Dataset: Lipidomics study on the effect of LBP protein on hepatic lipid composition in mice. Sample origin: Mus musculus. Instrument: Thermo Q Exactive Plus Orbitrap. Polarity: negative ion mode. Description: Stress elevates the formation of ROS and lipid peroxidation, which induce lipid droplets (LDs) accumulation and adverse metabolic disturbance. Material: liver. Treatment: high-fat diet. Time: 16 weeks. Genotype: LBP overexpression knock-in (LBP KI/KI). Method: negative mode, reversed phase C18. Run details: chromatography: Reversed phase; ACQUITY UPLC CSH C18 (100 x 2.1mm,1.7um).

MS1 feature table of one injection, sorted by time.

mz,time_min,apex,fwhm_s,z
855.497,6.84,7.0e4,12,1
702.808,6.84,6.6e4,53,-
245.101,6.84,5.2e4,78,-
506.858,6.89,4.4e4,9,-
574.847,6.89,4.3e4,38,-
215.063,6.89,3.9e4,5,-
322.902,6.93,1.7e5,159,-
843.513,6.93,7.8e4,7,1
724.868,6.93,5.5e4,64,-
580.862,6.93,4.4e4,12,-
458.877,6.95,8.5e4,132,-
686.461,6.95,8.2e4,4,-
646.852,6.95,5.1e4,19,-
510.878,6.97,1.0e5,70,-
430.925,6.97,7.8e4,108,-
515.893,6.97,3.9e4,30,-
301.542,7.00,4.7e4,78,-
325.904,7.00,4.3e4,85,-
276.797,7.02,1.6e5,113,-
869.529,7.02,7.7e4,5,-
656.818,7.02,7.6e4,30,-
830.493,7.02,7.4e4,12,1
433.870,7.02,5.0e4,13,-
411.878,7.02,4.2e4,17,-
786.837,7.02,3.9e4,22,-
307.853,7.04,7.4e4,9,-
375.841,7.04,4.7e4,14,-
780.820,7.04,4.7e4,16,-
650.794,7.04,4.6e4,28,-
676.794,7.04,3.9e4,20,-
666.838,7.06,8.7e4,87,-
881.514,7.09,1.5e5,5,1
536.880,7.09,9.5e4,200,-
513.376,7.09,4.3e4,26,-
254.915,7.11,2.5e5,270,-
530.863,7.11,2.0e5,268,-
374.904,7.11,1.3e5,129,-
244.886,7.11,5.5e4,50,-
770.795,7.11,5.1e4,46,-
334.895,7.11,5.0e4,77,-
734.762,7.11,4.3e4,18,-
587.236,7.11,4.1e4,16,-
436.874,7.13,1.2e5,144,-
238.930,7.13,1.2e5,135,-
795.513,7.13,1.2e5,7,-
473.361,7.13,8.5e4,7,-
862.577,7.13,8.1e4,12,-
452.845,7.13,5.5e4,147,-
438.871,7.13,4.3e4,42,-
462.876,7.15,2.4e5,329,-
294.951,7.15,1.2e5,262,-
556.877,7.15,7.9e4,50,-
582.809,7.15,5.4e4,64,-
708.824,7.15,5.1e4,136,-
296.229,7.15,4.9e4,26,-
468.894,7.17,1.1e5,164,-
872.540,7.17,7.6e4,10,1
704.447,7.17,7.5e4,8,-
404.927,7.17,5.3e4,95,-
386.857,7.17,4.8e4,53,-
362.938,7.20,1.5e5,221,-
279.855,7.20,5.7e4,74,-
311.932,7.20,4.3e4,112,-
283.226,7.20,4.1e4,35,-
249.962,7.20,4.0e4,16,-
209.116,7.20,3.9e4,91,-
887.501,7.22,3.1e5,7,1
604.459,7.22,1.1e5,8,-
511.850,7.22,4.3e4,49,-
215.986,7.22,4.1e4,35,-
955.489,7.24,1.3e5,6,1
444.888,7.24,6.9e4,27,-
718.851,7.24,6.0e4,143,-
598.790,7.24,4.9e4,31,-
267.142,7.24,4.2e4,24,-
604.868,7.27,7.2e4,144,-
740.780,7.27,5.0e4,16,-
259.034,7.27,3.9e4,8,-
845.529,7.29,8.9e4,5,1
618.474,7.29,8.4e4,7,-
634.821,7.29,6.9e4,43,-
624.865,7.29,6.7e4,88,-
857.513,7.29,4.7e4,5,-
646.852,7.29,4.5e4,41,-
332.920,7.31,8.2e4,23,-
223.132,7.31,4.3e4,79,-
850.541,7.33,1.7e5,11,1
694.425,7.33,6.2e4,5,-
664.416,7.33,5.5e4,7,-
918.528,7.33,4.9e4,7,-
1438.755,7.35,5.5e4,7,1
336.939,7.35,5.3e4,162,-
447.906,7.35,4.8e4,40,-
385.936,7.35,4.8e4,116,-
411.878,7.35,4.2e4,37,-
295.153,7.35,3.9e4,26,-
469.910,7.38,4.2e4,32,-
401.923,7.38,4.0e4,29,-
303.143,7.38,3.8e4,8,-
901.539,7.40,1.4e5,7,1
704.447,7.40,1.3e5,5,-
734.457,7.40,9.8e4,5,-
262.878,7.40,7.3e4,53,-
215.024,7.40,5.2e4,19,-
745.499,7.42,1.8e5,11,1
933.530,7.45,9.7e4,5,-
414.887,7.45,4.6e4,49,-
1236.685,7.45,4.5e4,5,-
831.497,7.45,3.9e4,8,-
326.901,7.47,3.0e5,344,-
1167.695,7.47,1.8e5,7,1
314.930,7.47,5.1e4,129,-
672.855,7.47,5.0e4,91,-
275.148,7.47,4.8e4,35,-
333.936,7.47,4.2e4,84,-
520.907,7.49,3.0e5,124,-
822.526,7.49,2.9e5,8,1
1151.699,7.49,2.3e5,7,1
863.501,7.49,1.5e5,6,-
384.859,7.49,1.3e5,210,-
890.512,7.49,8.3e4,6,-
392.893,7.49,4.5e4,61,-
594.851,7.49,4.3e4,47,-
205.070,7.49,4.1e4,15,-
380.712,7.51,4.7e4,41,-
213.013,7.51,4.6e4,86,-
506.333,7.51,4.5e4,19,-
719.531,7.54,1.2e5,7,-
249.806,7.54,7.0e4,18,-
257.210,7.54,5.0e4,117,-
769.498,7.56,1.9e5,7,1
824.539,7.56,1.3e5,8,-
821.529,7.56,9.9e4,15,-
439.885,7.56,9.7e4,150,-
630.474,7.56,8.4e4,6,-
857.513,7.56,5.5e4,7,-
438.871,7.56,4.1e4,10,-
694.426,7.58,1.7e5,7,1
664.416,7.58,1.4e5,5,-
949.502,7.58,1.3e5,5,1
656.451,7.58,8.3e4,7,-
1017.488,7.58,6.4e4,5,-
215.067,7.58,4.2e4,24,-
299.000,7.58,4.1e4,18,-
316.873,7.60,6.8e4,119,-
264.933,7.60,4.7e4,159,-
433.870,7.60,4.6e4,25,-
916.527,7.63,2.7e5,7,1
966.543,7.63,1.7e5,5,1
656.881,7.63,9.4e4,68,-
214.992,7.63,5.1e4,11,-
901.541,7.63,5.0e4,10,-
662.835,7.63,4.9e4,15,-
1052.503,7.63,4.8e4,10,-
262.136,7.63,4.1e4,73,-
227.163,7.63,3.9e4,16,-
984.515,7.65,1.1e5,11,1
839.501,7.67,2.0e5,7,1
907.531,7.67,1.6e5,7,-
498.912,7.67,5.8e4,48,-
464.876,7.67,4.8e4,19,-
299.184,7.67,4.3e4,89,-
258.914,7.70,1.5e5,353,-
507.872,7.70,5.0e4,122,-
253.143,7.70,4.0e4,35,-
249.962,7.70,3.9e4,23,-
964.449,7.72,1.2e5,7,1
447.907,7.72,5.6e4,14,-
225.895,7.72,5.4e4,33,-
271.153,7.72,4.3e4,65,-
560.883,7.72,4.2e4,34,-
828.475,7.74,3.0e5,11,1
632.489,7.74,2.8e5,7,1
896.462,7.74,2.2e5,10,1
745.546,7.74,2.0e5,8,1
588.824,7.74,5.9e4,15,-
412.849,7.74,4.3e4,41,-
306.917,7.76,1.7e5,161,-
289.883,7.76,6.7e4,58,-
395.891,7.76,6.1e4,173,-
874.479,7.76,5.8e4,7,1
770.794,7.76,5.0e4,12,-
1032.437,7.76,4.2e4,5,-
650.865,7.79,1.3e5,144,-
308.914,7.79,7.2e4,170,-
640.838,7.79,7.2e4,14,-
468.832,7.79,6.7e4,212,-
312.873,7.79,5.2e4,16,-
239.948,7.79,3.9e4,19,-
866.512,7.81,1.2e5,8,-
578.866,7.81,6.5e4,12,-
245.101,7.81,4.0e4,6,-
832.509,7.83,1.4e5,17,-
402.882,7.83,1.1e5,250,-
420.903,7.83,5.8e4,87,-
299.917,7.86,1.6e5,141,-
271.117,7.86,5.9e4,26,-
987.471,7.88,3.1e5,6,1
915.473,7.88,2.8e5,6,1
1129.461,7.88,2.7e5,6,1
